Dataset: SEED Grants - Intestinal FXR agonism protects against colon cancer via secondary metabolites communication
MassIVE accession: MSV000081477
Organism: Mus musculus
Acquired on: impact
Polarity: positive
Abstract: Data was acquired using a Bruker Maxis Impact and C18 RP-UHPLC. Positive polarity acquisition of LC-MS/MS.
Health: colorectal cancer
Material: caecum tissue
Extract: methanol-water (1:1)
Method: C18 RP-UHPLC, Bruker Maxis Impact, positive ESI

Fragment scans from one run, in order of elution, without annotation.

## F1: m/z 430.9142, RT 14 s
1) mz=90.9756 int=17
2) mz=104.1082 int=17
3) mz=158.9624 int=17
4) mz=164.9235 int=28
5) mz=169.9848 int=46
6) mz=177.0611 int=14
7) mz=180.8946 int=14
8) mz=191.0398 int=100
9) mz=191.0769 int=47
10) mz=219.0801 int=21
11) mz=221.0172 int=37
12) mz=226.9530 int=15
13) mz=280.0940 int=18
14) mz=429.2758 int=14

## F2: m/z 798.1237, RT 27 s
1) mz=160.0755 int=100
2) mz=161.0786 int=11
3) mz=177.1034 int=7
4) mz=622.0292 int=19

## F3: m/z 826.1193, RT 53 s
1) mz=188.0705 int=32
2) mz=205.0976 int=7
3) mz=622.0285 int=100
4) mz=623.0325 int=18

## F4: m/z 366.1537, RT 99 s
1) mz=145.0702 int=5
2) mz=148.0774 int=14
3) mz=160.0763 int=4
4) mz=161.0827 int=8
5) mz=174.0931 int=5
6) mz=190.1220 int=100
7) mz=191.1221 int=11
8) mz=205.0425 int=4
9) mz=333.9377 int=4

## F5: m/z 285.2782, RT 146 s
1) mz=98.0637 int=18
2) mz=103.0532 int=11
3) mz=110.0790 int=9
4) mz=112.0874 int=21
5) mz=120.0792 int=100
6) mz=140.0835 int=9
7) mz=141.1097 int=10
8) mz=151.1237 int=9
9) mz=167.1172 int=18
10) mz=192.1140 int=11
11) mz=194.1284 int=29
12) mz=195.1120 int=82
13) mz=212.1411 int=10
14) mz=254.1603 int=25

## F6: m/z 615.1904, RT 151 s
1) mz=178.9961 int=4
2) mz=197.0586 int=4
3) mz=287.9479 int=4
4) mz=294.8367 int=5
5) mz=299.0135 int=4
6) mz=301.0812 int=6
7) mz=303.0724 int=11
8) mz=336.8909 int=4
9) mz=337.1042 int=100
10) mz=338.1077 int=21
11) mz=357.0557 int=6
12) mz=400.9244 int=4
13) mz=410.9986 int=4
14) mz=481.8733 int=5

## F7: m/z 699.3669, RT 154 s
1) mz=133.0623 int=24
2) mz=157.0989 int=10
3) mz=171.1113 int=22
4) mz=183.1489 int=9
5) mz=185.0914 int=19
6) mz=199.1084 int=22
7) mz=204.0981 int=20
8) mz=252.1340 int=13
9) mz=280.1580 int=10
10) mz=298.1727 int=13
11) mz=385.1729 int=12
12) mz=402.1994 int=100
13) mz=403.2015 int=12
14) mz=699.3641 int=51

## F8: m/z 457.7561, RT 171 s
1) mz=169.1057 int=9
2) mz=183.1131 int=24
3) mz=197.1037 int=8
4) mz=228.1326 int=13
5) mz=229.1182 int=15
6) mz=294.1436 int=10
7) mz=310.1866 int=8
8) mz=327.2164 int=10
9) mz=370.2530 int=15
10) mz=371.2551 int=8
11) mz=425.2103 int=17
12) mz=426.2281 int=9
13) mz=442.2409 int=100
14) mz=443.2461 int=11

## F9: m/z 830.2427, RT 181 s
1) mz=187.0717 int=22
2) mz=205.0810 int=14
3) mz=302.0975 int=14
4) mz=417.1280 int=18
5) mz=718.3234 int=15
6) mz=745.7432 int=13
7) mz=782.2849 int=15
8) mz=782.7844 int=13
9) mz=790.2652 int=100
10) mz=790.7662 int=82
11) mz=791.2737 int=29
12) mz=791.7678 int=18
13) mz=793.2730 int=33
14) mz=793.7741 int=26

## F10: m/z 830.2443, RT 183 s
1) mz=187.0734 int=15
2) mz=205.0845 int=12
3) mz=417.1265 int=21
4) mz=582.2017 int=11
5) mz=629.2750 int=11
6) mz=740.3185 int=11
7) mz=782.2905 int=22
8) mz=782.7775 int=10
9) mz=790.2635 int=100
10) mz=790.7627 int=50
11) mz=791.2741 int=19
12) mz=793.2752 int=16
13) mz=793.7696 int=23
14) mz=824.2526 int=10

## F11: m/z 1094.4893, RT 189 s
1) mz=175.1077 int=21
2) mz=217.0811 int=39
3) mz=274.1002 int=19
4) mz=289.1487 int=33
5) mz=388.1393 int=17
6) mz=418.1978 int=20
7) mz=505.2219 int=25
8) mz=618.3085 int=18
9) mz=820.8694 int=100
10) mz=821.3718 int=71
11) mz=821.8617 int=28
12) mz=822.3773 int=18
13) mz=876.3568 int=28
14) mz=1023.4163 int=17

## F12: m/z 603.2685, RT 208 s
1) mz=227.0586 int=17
2) mz=245.0698 int=35
3) mz=263.0800 int=82
4) mz=264.0837 int=7
5) mz=281.0909 int=8
6) mz=415.1636 int=100
7) mz=416.1667 int=20
8) mz=433.1732 int=8

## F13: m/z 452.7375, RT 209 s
1) mz=120.0814 int=36
2) mz=155.0825 int=19
3) mz=157.1059 int=19
4) mz=195.1133 int=27
5) mz=209.1396 int=35
6) mz=237.1358 int=31
7) mz=254.1606 int=20
8) mz=263.0799 int=26
9) mz=263.1401 int=100
10) mz=264.1423 int=22
11) mz=274.1557 int=17
12) mz=361.1853 int=22
13) mz=380.2382 int=16
14) mz=408.2373 int=55

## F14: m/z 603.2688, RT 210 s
1) mz=227.0569 int=16
2) mz=245.0706 int=38
3) mz=263.0803 int=100
4) mz=264.0825 int=9
5) mz=281.0899 int=8
6) mz=415.1636 int=52
7) mz=416.1633 int=7

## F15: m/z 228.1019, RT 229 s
1) mz=168.0796 int=8
2) mz=169.0844 int=6
3) mz=196.0739 int=23
4) mz=197.0789 int=5
5) mz=213.0773 int=100
6) mz=214.0828 int=18

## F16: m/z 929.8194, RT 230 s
1) mz=272.1705 int=100
2) mz=299.2201 int=35
3) mz=327.2143 int=91
4) mz=328.2161 int=25
5) mz=333.0613 int=47
6) mz=371.2404 int=41
7) mz=511.2682 int=42
8) mz=511.7564 int=28
9) mz=611.3140 int=26
10) mz=619.8436 int=39
11) mz=620.3358 int=47
12) mz=718.3475 int=26
13) mz=718.8493 int=31
14) mz=775.3909 int=28

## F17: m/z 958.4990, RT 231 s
1) mz=272.1747 int=20
2) mz=300.1696 int=26
3) mz=399.1965 int=14
4) mz=429.2125 int=15
5) mz=528.2455 int=13
6) mz=659.3317 int=16
7) mz=680.2716 int=12
8) mz=697.2919 int=16
9) mz=714.3156 int=19
10) mz=810.3848 int=23
11) mz=827.4031 int=20
12) mz=828.3961 int=19
13) mz=941.4734 int=12
14) mz=958.5004 int=100

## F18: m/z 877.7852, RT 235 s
1) mz=201.0878 int=15
2) mz=201.1201 int=12
3) mz=272.1715 int=100
4) mz=371.2383 int=43
5) mz=448.1982 int=14
6) mz=457.1887 int=23
7) mz=541.3444 int=38
8) mz=570.2710 int=16
9) mz=619.8388 int=76
10) mz=620.3481 int=12
11) mz=669.4058 int=24
12) mz=695.3102 int=17
13) mz=766.3436 int=18
14) mz=782.4871 int=14

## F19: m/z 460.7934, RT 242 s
1) mz=120.0786 int=6
2) mz=129.1007 int=15
3) mz=151.0387 int=18
4) mz=155.0828 int=5
5) mz=166.0907 int=10
6) mz=183.1024 int=100
7) mz=184.1048 int=25
8) mz=197.1631 int=7
9) mz=210.9459 int=6
10) mz=285.0735 int=11
11) mz=301.1672 int=5
12) mz=309.0957 int=5
13) mz=345.9148 int=5
14) mz=379.2686 int=5

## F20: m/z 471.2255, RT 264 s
1) mz=141.9333 int=6
2) mz=183.1005 int=100
3) mz=184.1040 int=21
4) mz=197.1177 int=40
5) mz=215.0230 int=8
6) mz=261.1000 int=6
7) mz=273.1032 int=25
8) mz=288.9861 int=6
9) mz=291.1109 int=29
10) mz=309.1244 int=8
11) mz=331.2241 int=6
12) mz=331.2616 int=6
13) mz=337.1487 int=6
14) mz=395.8769 int=6

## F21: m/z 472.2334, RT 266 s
1) mz=182.0979 int=6
2) mz=183.1028 int=100
3) mz=184.1064 int=13
4) mz=197.1171 int=16

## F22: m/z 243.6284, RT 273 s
1) mz=91.0515 int=7
2) mz=99.0625 int=5
3) mz=163.0645 int=5
4) mz=166.0731 int=6
5) mz=172.0378 int=26
6) mz=180.0796 int=5
7) mz=181.0888 int=5
8) mz=182.0937 int=16
9) mz=183.1029 int=82
10) mz=196.1127 int=10
11) mz=197.1188 int=100
12) mz=198.1225 int=19
13) mz=199.1269 int=7
14) mz=200.1064 int=10

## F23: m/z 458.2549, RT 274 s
1) mz=183.1020 int=16
2) mz=196.1118 int=6
3) mz=197.1186 int=100
4) mz=198.1214 int=14

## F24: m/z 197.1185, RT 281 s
1) mz=92.0623 int=8
2) mz=152.0649 int=7
3) mz=154.0757 int=23
4) mz=154.1468 int=8
5) mz=155.0857 int=55
6) mz=165.0720 int=11
7) mz=166.0744 int=16
8) mz=169.0999 int=8
9) mz=181.0901 int=31
10) mz=182.0966 int=55
11) mz=183.0995 int=12
12) mz=194.0959 int=11
13) mz=195.1064 int=17
14) mz=197.1192 int=100

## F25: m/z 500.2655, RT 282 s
1) mz=197.1185 int=42
2) mz=198.1226 int=5
3) mz=210.1273 int=6
4) mz=211.1338 int=100
5) mz=212.1373 int=17
6) mz=500.2653 int=18

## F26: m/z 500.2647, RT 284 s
1) mz=196.1104 int=8
2) mz=197.1172 int=57
3) mz=198.1249 int=4
4) mz=210.1312 int=12
5) mz=211.0979 int=14
6) mz=211.1332 int=100
7) mz=212.1382 int=17
8) mz=485.2525 int=6
9) mz=500.2634 int=21

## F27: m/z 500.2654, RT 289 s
1) mz=197.1183 int=22
2) mz=210.1284 int=6
3) mz=211.1339 int=100
4) mz=212.1372 int=14
5) mz=500.2650 int=7

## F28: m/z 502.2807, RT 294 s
1) mz=196.1121 int=13
2) mz=197.1182 int=100
3) mz=198.1216 int=18
4) mz=211.1345 int=87
5) mz=212.1375 int=18
6) mz=502.2804 int=71

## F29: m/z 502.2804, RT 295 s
1) mz=196.1120 int=9
2) mz=197.1181 int=100
3) mz=198.1214 int=15
4) mz=210.1287 int=5
5) mz=211.1339 int=74
6) mz=212.1392 int=12
7) mz=502.2807 int=61

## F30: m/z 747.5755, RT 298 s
1) mz=129.1021 int=37
2) mz=200.1051 int=9
3) mz=201.1227 int=100
4) mz=202.1265 int=12
5) mz=215.1410 int=8
6) mz=228.0984 int=8
7) mz=229.1173 int=21
8) mz=230.1510 int=14
9) mz=244.1357 int=8
10) mz=245.1333 int=13
11) mz=246.1074 int=16
12) mz=312.1525 int=9
13) mz=341.1805 int=12
14) mz=454.2639 int=13

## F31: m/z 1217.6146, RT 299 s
1) mz=217.1179 int=100
2) mz=373.2166 int=24
3) mz=460.2527 int=26
4) mz=547.2809 int=30
5) mz=676.3206 int=23
6) mz=763.3503 int=34
7) mz=764.3580 int=20
8) mz=864.4099 int=53
9) mz=865.4050 int=25
10) mz=977.4891 int=24
11) mz=1140.5601 int=30
12) mz=1141.5631 int=22
13) mz=1211.5901 int=27
14) mz=1212.6064 int=21

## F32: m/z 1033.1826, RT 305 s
1) mz=120.0806 int=100
2) mz=129.1020 int=31
3) mz=136.0756 int=25
4) mz=185.1269 int=19
5) mz=230.1128 int=15
6) mz=240.1337 int=18
7) mz=258.1446 int=77
8) mz=426.2350 int=28
9) mz=554.3271 int=16
10) mz=576.3109 int=18
11) mz=576.8161 int=19
12) mz=683.3729 int=22
13) mz=749.3799 int=17
14) mz=812.4149 int=28

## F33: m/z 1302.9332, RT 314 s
1) mz=120.0802 int=29
2) mz=213.0873 int=24
3) mz=258.1451 int=95
4) mz=270.1070 int=29
5) mz=385.1356 int=33
6) mz=426.2346 int=24
7) mz=549.1843 int=26
8) mz=554.3289 int=23
9) mz=567.2048 int=100
10) mz=568.2059 int=23
11) mz=698.2416 int=20
12) mz=812.4131 int=26
13) mz=826.2944 int=19
14) mz=1039.5371 int=32

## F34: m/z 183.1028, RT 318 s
1) mz=100.9723 int=8
2) mz=131.0683 int=8
3) mz=131.9734 int=7
4) mz=140.0597 int=8
5) mz=145.0679 int=7
6) mz=149.0323 int=8
7) mz=154.0786 int=10
8) mz=165.0683 int=20
9) mz=166.0761 int=77
10) mz=167.0760 int=24
11) mz=168.0785 int=18
12) mz=169.0818 int=9
13) mz=181.0862 int=67
14) mz=183.1019 int=100

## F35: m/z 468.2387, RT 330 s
1) mz=183.1030 int=12
2) mz=196.1141 int=6
3) mz=197.1179 int=100
4) mz=198.1210 int=19

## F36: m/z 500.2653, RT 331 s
1) mz=159.0711 int=5
2) mz=177.0781 int=5
3) mz=196.1130 int=5
4) mz=197.1184 int=100
5) mz=198.1215 int=10
6) mz=210.1278 int=7
7) mz=211.1334 int=84
8) mz=212.1395 int=16
9) mz=244.1308 int=8
10) mz=374.1973 int=14
11) mz=387.1688 int=5
12) mz=497.3112 int=5
13) mz=500.2622 int=31

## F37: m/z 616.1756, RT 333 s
1) mz=498.1494 int=2
2) mz=555.1669 int=3
3) mz=557.1618 int=33
4) mz=558.1660 int=11
5) mz=559.1725 int=2
6) mz=614.1812 int=6
7) mz=616.1757 int=100

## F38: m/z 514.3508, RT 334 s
1) mz=86.0997 int=7
2) mz=184.0721 int=10
3) mz=193.0723 int=7
4) mz=202.9476 int=6
5) mz=211.1317 int=25
6) mz=212.1391 int=11
7) mz=229.9948 int=6
8) mz=260.1609 int=6
9) mz=308.9343 int=6
10) mz=390.1722 int=6
11) mz=454.3421 int=6
12) mz=496.3311 int=7
13) mz=512.3354 int=23
14) mz=514.3516 int=100

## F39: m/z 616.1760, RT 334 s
1) mz=498.1474 int=3
2) mz=555.1672 int=3
3) mz=557.1625 int=45
4) mz=558.1654 int=15
5) mz=559.1679 int=3
6) mz=614.1796 int=6
7) mz=616.1755 int=100

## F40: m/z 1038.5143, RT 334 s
1) mz=129.1032 int=22
2) mz=173.1264 int=28
3) mz=240.1318 int=27
4) mz=243.1078 int=23
5) mz=345.1394 int=25
6) mz=361.1799 int=27
7) mz=474.2644 int=58
8) mz=509.2078 int=22
9) mz=509.7148 int=32
10) mz=587.3533 int=33
11) mz=688.3957 int=100
12) mz=689.3945 int=33
13) mz=801.4843 int=69
14) mz=802.4795 int=31

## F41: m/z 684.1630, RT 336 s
1) mz=519.1534 int=13
2) mz=521.1361 int=62
3) mz=522.1408 int=33
4) mz=539.1517 int=20
5) mz=579.1396 int=18
6) mz=594.1707 int=61
7) mz=595.1693 int=19
8) mz=612.1772 int=17
9) mz=622.0148 int=12
10) mz=638.1566 int=29
11) mz=639.1655 int=21
12) mz=656.1710 int=100
13) mz=657.1755 int=25
14) mz=658.1776 int=12

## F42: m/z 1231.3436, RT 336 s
1) mz=120.0813 int=7
2) mz=169.1004 int=6
3) mz=187.1067 int=10
4) mz=567.2159 int=9
5) mz=571.1745 int=22
6) mz=572.1799 int=19
7) mz=597.1720 int=9
8) mz=613.1779 int=10
9) mz=614.1954 int=7
10) mz=615.1693 int=100
11) mz=616.1738 int=57
12) mz=617.1821 int=10
13) mz=1229.3408 int=6
14) mz=1231.3368 int=44

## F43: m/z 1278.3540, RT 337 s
1) mz=168.0652 int=12
2) mz=258.1418 int=16
3) mz=567.1985 int=28
4) mz=571.1768 int=22
5) mz=573.1837 int=11
6) mz=615.1710 int=100
7) mz=616.1738 int=68
8) mz=617.1804 int=20
9) mz=951.7254 int=11
10) mz=1149.3083 int=11
11) mz=1231.3411 int=49
12) mz=1232.3464 int=81
13) mz=1233.2915 int=11
14) mz=1233.3578 int=11

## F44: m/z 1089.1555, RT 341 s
1) mz=120.0811 int=97
2) mz=129.1016 int=31
3) mz=169.0966 int=21
4) mz=258.1449 int=74
5) mz=270.1093 int=30
6) mz=355.1263 int=27
7) mz=385.1336 int=27
8) mz=426.2368 int=36
9) mz=549.1936 int=29
10) mz=554.3284 int=23
11) mz=567.2032 int=100
12) mz=568.1992 int=22
13) mz=812.4111 int=33
14) mz=1039.5355 int=29

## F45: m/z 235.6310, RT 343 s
1) mz=155.0836 int=4
2) mz=163.0616 int=5
3) mz=169.0896 int=4
4) mz=182.0954 int=13
5) mz=183.1020 int=100
6) mz=184.1058 int=16
7) mz=196.1126 int=5
8) mz=197.1187 int=31
9) mz=198.1231 int=6

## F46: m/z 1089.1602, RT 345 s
1) mz=120.0811 int=100
2) mz=129.1021 int=32
3) mz=258.1435 int=70
4) mz=355.1233 int=23
5) mz=385.1394 int=18
6) mz=426.2377 int=35
7) mz=549.1961 int=29
8) mz=554.3289 int=25
9) mz=567.2042 int=96
10) mz=568.2101 int=31
11) mz=683.3697 int=25
12) mz=698.2421 int=23
13) mz=812.4203 int=29
14) mz=1039.5409 int=28

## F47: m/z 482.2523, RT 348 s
1) mz=109.0641 int=6
2) mz=196.1128 int=14
3) mz=197.1185 int=88
4) mz=198.1209 int=12
5) mz=210.1314 int=4
6) mz=211.1338 int=100
7) mz=212.1381 int=17
8) mz=277.1843 int=5
9) mz=467.2338 int=5
10) mz=482.2539 int=42

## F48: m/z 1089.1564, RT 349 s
1) mz=120.0814 int=97
2) mz=129.1011 int=33
3) mz=169.0948 int=30
4) mz=213.0881 int=31
5) mz=230.1134 int=31
6) mz=258.1437 int=100
7) mz=355.1266 int=42
8) mz=385.1360 int=29
9) mz=426.2341 int=67
10) mz=549.1907 int=42
11) mz=554.3275 int=35
12) mz=567.2028 int=98
13) mz=568.2067 int=37
14) mz=812.4097 int=60

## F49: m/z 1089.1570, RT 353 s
1) mz=120.0808 int=95
2) mz=213.0875 int=23
3) mz=230.1127 int=27
4) mz=240.1358 int=21
5) mz=258.1451 int=97
6) mz=270.1093 int=33
7) mz=355.1260 int=38
8) mz=385.1364 int=25
9) mz=426.2349 int=40
10) mz=554.3345 int=25
11) mz=567.1998 int=100
12) mz=812.4103 int=27
13) mz=1039.5437 int=25
14) mz=1040.5472 int=25

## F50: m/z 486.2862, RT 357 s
1) mz=196.1116 int=10
2) mz=197.1181 int=100
3) mz=198.1218 int=16
4) mz=211.1338 int=56
5) mz=212.1375 int=10
6) mz=471.2641 int=4
7) mz=486.2865 int=60

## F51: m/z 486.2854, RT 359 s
1) mz=196.1117 int=11
2) mz=197.1181 int=100
3) mz=198.1221 int=13
4) mz=211.1338 int=45
5) mz=212.1381 int=8
6) mz=486.2855 int=38

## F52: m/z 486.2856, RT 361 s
1) mz=197.1181 int=100
2) mz=198.1209 int=18
3) mz=211.1335 int=86
4) mz=212.1375 int=23
5) mz=484.2688 int=56

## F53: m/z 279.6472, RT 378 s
1) mz=104.1070 int=46
2) mz=112.9927 int=13
3) mz=124.9993 int=26
4) mz=131.0020 int=18
5) mz=136.9302 int=20
6) mz=162.9473 int=31
7) mz=167.0227 int=21
8) mz=184.0724 int=100
9) mz=190.9641 int=48
10) mz=198.9700 int=15
11) mz=210.9657 int=15
12) mz=216.9788 int=52
13) mz=228.9779 int=23
14) mz=240.0983 int=14

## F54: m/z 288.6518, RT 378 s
1) mz=104.1075 int=36
2) mz=124.9997 int=20
3) mz=162.9460 int=19
4) mz=184.0737 int=100
5) mz=188.9256 int=15
6) mz=190.9637 int=24
7) mz=196.9307 int=31
8) mz=214.9397 int=47
9) mz=216.9796 int=25
10) mz=237.9919 int=31
11) mz=240.0991 int=17
12) mz=252.9584 int=16
13) mz=256.0040 int=49
14) mz=274.0117 int=21

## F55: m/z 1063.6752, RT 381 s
1) mz=104.1078 int=47
2) mz=184.0746 int=57
3) mz=483.2497 int=56
4) mz=484.2587 int=16
5) mz=502.3278 int=6
6) mz=520.3409 int=91
7) mz=521.3460 int=28
8) mz=522.3479 int=5
9) mz=542.3231 int=99
10) mz=543.3264 int=30
11) mz=544.3411 int=100
12) mz=545.3444 int=26
13) mz=1061.6565 int=10
14) mz=1063.6708 int=16

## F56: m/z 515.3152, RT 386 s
1) mz=86.0988 int=4
2) mz=104.1080 int=9
3) mz=146.9818 int=63
4) mz=164.9926 int=7
5) mz=181.0263 int=4
6) mz=184.0745 int=7
7) mz=239.2375 int=5
8) mz=240.1009 int=15
9) mz=257.2490 int=6
10) mz=313.2742 int=100
11) mz=314.2786 int=7
12) mz=459.2491 int=48

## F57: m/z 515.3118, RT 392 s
1) mz=104.1072 int=26
2) mz=146.9816 int=14
3) mz=184.0720 int=4
4) mz=216.9783 int=4
5) mz=313.2726 int=25
6) mz=459.2465 int=100
7) mz=460.2499 int=6
8) mz=478.3278 int=10

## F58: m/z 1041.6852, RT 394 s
1) mz=104.1073 int=16
2) mz=184.0726 int=42
3) mz=478.3266 int=5
4) mz=496.3384 int=100
5) mz=497.3416 int=23
6) mz=528.3422 int=5
7) mz=546.3541 int=90
8) mz=547.3574 int=25
9) mz=548.3599 int=5
10) mz=1041.6835 int=22

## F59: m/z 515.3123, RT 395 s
1) mz=104.1079 int=23
2) mz=146.9812 int=14
3) mz=184.0737 int=5
4) mz=313.2734 int=31
5) mz=415.2204 int=5
6) mz=459.2472 int=100
7) mz=460.2498 int=6
8) mz=478.3285 int=8

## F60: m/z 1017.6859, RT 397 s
1) mz=104.1058 int=11
2) mz=184.0730 int=100
3) mz=459.2417 int=7
4) mz=478.3289 int=6
5) mz=485.2659 int=6
6) mz=496.3394 int=45
7) mz=497.3449 int=14
8) mz=518.3232 int=13
9) mz=519.3323 int=6
10) mz=522.3524 int=44
11) mz=523.3553 int=14
12) mz=544.3328 int=12
13) mz=1015.6613 int=11
14) mz=1017.6792 int=9

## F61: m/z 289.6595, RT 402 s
1) mz=104.1073 int=39
2) mz=124.9999 int=19
3) mz=162.9459 int=21
4) mz=167.0236 int=16
5) mz=172.9519 int=17
6) mz=184.0727 int=100
7) mz=190.9627 int=25
8) mz=214.9401 int=39
9) mz=216.9790 int=38
10) mz=228.9807 int=19
11) mz=232.9528 int=18
12) mz=237.9944 int=24
13) mz=240.0991 int=17
14) mz=256.0037 int=42

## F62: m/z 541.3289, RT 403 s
1) mz=104.1076 int=25
2) mz=146.9817 int=15
3) mz=184.0721 int=5
4) mz=339.2888 int=22
5) mz=485.2639 int=100
6) mz=486.2659 int=10
7) mz=504.3461 int=9

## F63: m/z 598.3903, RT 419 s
1) mz=81.0721 int=4
2) mz=104.1056 int=15
3) mz=184.0732 int=100
4) mz=185.0753 int=14
5) mz=341.3057 int=26
6) mz=595.3812 int=9
7) mz=596.3924 int=5
8) mz=598.3917 int=10

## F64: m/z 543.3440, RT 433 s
1) mz=104.1073 int=23
2) mz=146.9815 int=13
3) mz=341.3044 int=22
4) mz=487.2780 int=100
5) mz=488.2808 int=6
6) mz=506.3588 int=5

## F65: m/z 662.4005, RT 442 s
1) mz=113.1243 int=4
2) mz=184.0714 int=69
3) mz=286.9984 int=4
4) mz=336.2105 int=5
5) mz=354.1917 int=4
6) mz=382.2383 int=4
7) mz=407.2984 int=5
8) mz=457.3213 int=4
9) mz=505.2996 int=4
10) mz=509.2501 int=4
11) mz=546.3694 int=6
12) mz=549.3089 int=5
13) mz=644.8124 int=5
14) mz=662.4004 int=100

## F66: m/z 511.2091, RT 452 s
1) mz=104.1043 int=2
2) mz=181.0245 int=1
3) mz=184.0428 int=1
4) mz=184.0729 int=5
5) mz=185.0779 int=1
6) mz=251.0799 int=1
7) mz=323.1982 int=1
8) mz=335.1862 int=1
9) mz=373.7957 int=1
10) mz=391.1512 int=6
11) mz=392.1584 int=2
12) mz=509.2746 int=1
13) mz=509.3132 int=1
14) mz=511.2098 int=100

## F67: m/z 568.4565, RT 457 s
1) mz=86.1066 int=7
2) mz=123.1157 int=26
3) mz=128.1091 int=7
4) mz=161.0062 int=7
5) mz=163.0676 int=7
6) mz=184.0712 int=33
7) mz=186.0865 int=11
8) mz=311.2988 int=23
9) mz=322.2672 int=7
10) mz=328.3186 int=8
11) mz=368.3526 int=100
12) mz=369.3567 int=28
13) mz=384.0409 int=7
14) mz=426.3719 int=7

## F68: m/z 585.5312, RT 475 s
1) mz=104.1084 int=41
2) mz=184.0723 int=100
3) mz=185.0190 int=15
4) mz=185.0750 int=14
5) mz=189.0108 int=18
6) mz=203.0187 int=14
7) mz=239.0614 int=15
8) mz=304.2604 int=87
9) mz=335.1664 int=31
10) mz=337.1659 int=36
11) mz=339.1699 int=18
12) mz=339.2094 int=12
13) mz=552.3989 int=39
14) mz=558.0223 int=16

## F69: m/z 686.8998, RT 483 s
1) mz=126.0551 int=23
2) mz=138.0565 int=15
3) mz=144.0645 int=24
4) mz=184.0735 int=16
5) mz=186.0755 int=26
6) mz=197.0430 int=13
7) mz=204.0880 int=42
8) mz=252.2732 int=16
9) mz=264.2670 int=100
10) mz=265.2692 int=11
11) mz=282.2778 int=13
12) mz=290.0847 int=21
13) mz=369.1826 int=18
14) mz=613.2678 int=13

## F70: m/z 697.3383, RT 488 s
1) mz=177.1101 int=8
2) mz=184.0733 int=100
3) mz=189.1625 int=6
4) mz=213.0424 int=6
5) mz=296.0044 int=6
6) mz=348.9841 int=6
7) mz=393.0892 int=10
8) mz=394.7556 int=6
9) mz=525.1776 int=12
10) mz=581.2397 int=39
11) mz=582.2493 int=24
12) mz=637.3051 int=28
13) mz=638.3071 int=10
14) mz=659.2857 int=19

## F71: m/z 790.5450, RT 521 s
1) mz=184.0727 int=100
2) mz=649.5200 int=28
3) mz=650.5202 int=10

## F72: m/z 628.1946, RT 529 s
1) mz=223.0640 int=71
2) mz=224.0621 int=14
3) mz=225.0424 int=56
4) mz=285.0103 int=54
5) mz=299.0616 int=80
6) mz=300.0629 int=17
7) mz=303.0198 int=35
8) mz=355.0726 int=100
9) mz=356.0736 int=31
10) mz=357.0700 int=27
11) mz=359.0287 int=32
12) mz=371.1011 int=24
13) mz=373.0801 int=15
14) mz=429.0898 int=15

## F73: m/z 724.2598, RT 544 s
1) mz=667.1978 int=5
2) mz=683.2328 int=100
3) mz=684.2344 int=36
4) mz=685.2311 int=47
5) mz=686.2316 int=11

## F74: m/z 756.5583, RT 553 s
1) mz=133.0860 int=12
2) mz=177.1140 int=5
3) mz=184.0725 int=100
4) mz=185.0795 int=4
5) mz=754.5411 int=7
6) mz=756.5560 int=23

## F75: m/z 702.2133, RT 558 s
1) mz=184.0736 int=15
2) mz=223.0646 int=41
3) mz=225.0421 int=26
4) mz=285.0081 int=28
5) mz=299.0613 int=73
6) mz=300.0621 int=18
7) mz=355.0698 int=100
8) mz=356.0708 int=28
9) mz=357.0709 int=22
10) mz=359.0286 int=46
11) mz=360.0256 int=19
12) mz=371.1022 int=21
13) mz=373.0801 int=18
14) mz=429.0854 int=17

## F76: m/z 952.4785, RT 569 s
1) mz=179.0642 int=6
2) mz=184.0762 int=5
3) mz=305.9803 int=100
4) mz=306.9838 int=7
5) mz=457.9031 int=5
6) mz=533.3593 int=6
7) mz=626.2556 int=9
8) mz=627.2546 int=7
9) mz=648.5081 int=6
10) mz=716.2433 int=6
11) mz=791.4478 int=6
12) mz=792.4632 int=6
13) mz=809.4636 int=6
14) mz=952.4796 int=33

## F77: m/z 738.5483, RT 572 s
1) mz=101.0595 int=6
2) mz=120.9705 int=5
3) mz=184.0744 int=18
4) mz=185.0762 int=6
5) mz=361.2719 int=5
6) mz=439.2200 int=5
7) mz=575.5007 int=7
8) mz=576.5049 int=8
9) mz=597.5040 int=8
10) mz=601.5206 int=13
11) mz=613.6474 int=5
12) mz=695.4552 int=8
13) mz=696.4548 int=5
14) mz=738.5511 int=100

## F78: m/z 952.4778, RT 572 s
1) mz=146.9819 int=14
2) mz=289.9807 int=7
3) mz=291.9797 int=5
4) mz=303.9860 int=11
5) mz=305.9788 int=100
6) mz=306.9825 int=16
7) mz=307.9856 int=7
8) mz=338.1078 int=6
9) mz=483.2538 int=5
10) mz=524.1519 int=5
11) mz=626.2490 int=13
12) mz=726.8004 int=6
13) mz=791.4494 int=7
14) mz=952.4708 int=51

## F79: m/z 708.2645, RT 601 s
1) mz=333.0680 int=6
2) mz=651.2072 int=13
3) mz=652.2122 int=5
4) mz=653.2101 int=4
5) mz=667.2371 int=100
6) mz=668.2401 int=52
7) mz=668.7339 int=5
8) mz=669.2361 int=55
9) mz=670.2349 int=10
10) mz=671.2184 int=7
11) mz=685.2554 int=8

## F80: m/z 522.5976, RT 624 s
1) mz=95.0855 int=4
2) mz=140.0691 int=6
3) mz=155.0271 int=4
4) mz=184.8912 int=4
5) mz=186.8806 int=4
6) mz=198.8625 int=4
7) mz=204.0601 int=5
8) mz=257.9055 int=4
9) mz=283.2635 int=5
10) mz=298.3406 int=5
11) mz=309.1326 int=4
12) mz=341.0979 int=5
13) mz=473.2671 int=5
14) mz=522.5941 int=100

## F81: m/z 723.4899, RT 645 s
1) mz=439.2056 int=24
2) mz=440.2077 int=7
3) mz=495.2657 int=100
4) mz=496.2711 int=32
5) mz=551.3298 int=97
6) mz=552.3330 int=30
7) mz=553.3336 int=8
8) mz=607.3906 int=73
9) mz=608.3954 int=24
10) mz=609.3974 int=9
11) mz=663.4527 int=30
12) mz=664.4576 int=18
13) mz=665.4572 int=8
14) mz=685.4386 int=20

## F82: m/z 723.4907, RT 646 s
1) mz=396.2229 int=7
2) mz=439.1997 int=22
3) mz=440.2025 int=8
4) mz=495.2631 int=98
5) mz=496.2631 int=30
6) mz=497.2678 int=6
7) mz=551.3273 int=100
8) mz=552.3354 int=43
9) mz=607.3923 int=59
10) mz=608.3884 int=23
11) mz=663.4556 int=41
12) mz=664.4610 int=27
13) mz=685.4196 int=11
14) mz=686.4424 int=9

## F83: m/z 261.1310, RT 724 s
1) mz=108.0575 int=5
2) mz=132.0813 int=5
3) mz=138.0716 int=5
4) mz=146.0791 int=6
5) mz=148.0760 int=6
6) mz=149.0872 int=8
7) mz=161.0978 int=11
8) mz=161.1707 int=5
9) mz=185.1002 int=5
10) mz=189.0932 int=6
11) mz=237.0960 int=5
12) mz=245.1541 int=6
13) mz=247.1074 int=5
14) mz=261.1303 int=100

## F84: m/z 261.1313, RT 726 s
1) mz=95.0960 int=5
2) mz=106.0725 int=5
3) mz=122.0685 int=8
4) mz=123.0414 int=6
5) mz=136.0886 int=11
6) mz=150.1201 int=6
7) mz=163.0859 int=5
8) mz=180.1197 int=5
9) mz=189.0908 int=6
10) mz=203.1335 int=10
11) mz=215.1226 int=6
12) mz=218.1590 int=6
13) mz=220.1635 int=6
14) mz=261.1311 int=100

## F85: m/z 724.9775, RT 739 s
1) mz=582.0133 int=10
2) mz=602.0171 int=9
3) mz=663.9497 int=5
4) mz=681.9564 int=9
5) mz=683.9506 int=19
6) mz=685.9561 int=7
7) mz=701.9614 int=100
8) mz=702.9611 int=15
9) mz=703.9579 int=46
10) mz=704.9610 int=6
11) mz=711.9536 int=13
12) mz=713.9509 int=6

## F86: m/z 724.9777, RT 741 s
1) mz=582.0220 int=6
2) mz=602.0226 int=5
3) mz=681.9516 int=9
4) mz=683.9475 int=17
5) mz=685.9568 int=6
6) mz=701.9613 int=100
7) mz=702.9623 int=12
8) mz=703.9583 int=29
9) mz=711.9554 int=15
10) mz=712.9578 int=4
11) mz=713.9615 int=5
